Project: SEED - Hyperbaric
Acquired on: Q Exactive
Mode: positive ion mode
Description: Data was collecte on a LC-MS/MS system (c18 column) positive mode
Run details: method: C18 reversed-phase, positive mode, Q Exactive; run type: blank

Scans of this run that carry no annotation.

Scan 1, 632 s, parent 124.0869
**dominant (50-100%)** 124.0869
**minor (4-15%)** 83.0605
**trace (0-4%)** 89.9769	58.0357

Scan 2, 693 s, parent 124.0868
**dominant (50-100%)** 124.0870
**minor (4-15%)** 83.0605
**trace (0-4%)** 97.9341	84.0443

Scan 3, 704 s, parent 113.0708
**dominant (50-100%)** 113.0709	69.0450
**trace (0-4%)** 96.0807	83.0604	72.0809

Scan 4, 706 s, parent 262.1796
**dominant (50-100%)** 262.1799
**major (15-50%)** 58.0656
**minor (4-15%)** 189.0911	57.0704
**trace (0-4%)** 245.1531	220.1710	217.1600	206.1179	165.0909	164.1068	161.0957	149.0596	147.0806	141.0784

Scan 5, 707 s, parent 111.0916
**dominant (50-100%)** 111.0917
**major (15-50%)** 70.0654
**trace (0-4%)** 93.0447	69.0450

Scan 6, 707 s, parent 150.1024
**dominant (50-100%)** 150.1025
**major (15-50%)** 134.0712	133.0761	109.0761
**minor (4-15%)** 136.0995	110.0839	110.0714	110.0600	93.0448	82.9451
**trace (0-4%)** 123.0922	108.0805	107.9667	83.0602

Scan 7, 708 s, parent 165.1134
**dominant (50-100%)** 165.1135	148.0869	124.0870	107.0604
**major (15-50%)** 83.0605
**minor (4-15%)** 149.0917	125.0821	125.0710	66.0341	59.0608
**trace (0-4%)** 120.0807	108.0637

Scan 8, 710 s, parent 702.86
**dominant (50-100%)** 226.9517	158.9642	90.9767
**minor (4-15%)** 362.9265	294.9385
**trace (0-4%)** 430.9133

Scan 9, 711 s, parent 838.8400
**dominant (50-100%)** 226.9516	158.9642
**major (15-50%)** 362.9264	90.9766
**minor (4-15%)** 430.9133
**trace (0-4%)** 294.9381	227.9553

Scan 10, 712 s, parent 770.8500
**dominant (50-100%)** 226.9517	158.9641
**major (15-50%)** 362.9268	90.9766
**minor (4-15%)** 430.9137
**trace (0-4%)** 294.9375	227.9550

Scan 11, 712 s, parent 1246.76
**dominant (50-100%)** 226.9517
**major (15-50%)** 362.9277	158.9641	90.9767
**minor (4-15%)** 774.7435	430.9112
**trace (0-4%)** 249.1122	105.9642	87.0098

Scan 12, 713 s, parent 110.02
**dominant (50-100%)** 87.0041
**minor (4-15%)** 97.0096	96.0093	88.0042	77.9989
**trace (0-4%)** 90.9476	86.0064	72.9373

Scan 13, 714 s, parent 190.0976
**dominant (50-100%)** 190.0967
**major (15-50%)** 121.9663
**minor (4-15%)** 150.9319	146.0134	144.9824	123.0918	106.0679	59.0245

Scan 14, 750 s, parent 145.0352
**dominant (50-100%)** 84.9598
**major (15-50%)** 122.0192	121.9661	102.9702
**minor (4-15%)** 120.9808	62.9294
**trace (0-4%)** 103.9557	98.0964	97.0076	85.9633	56.9653
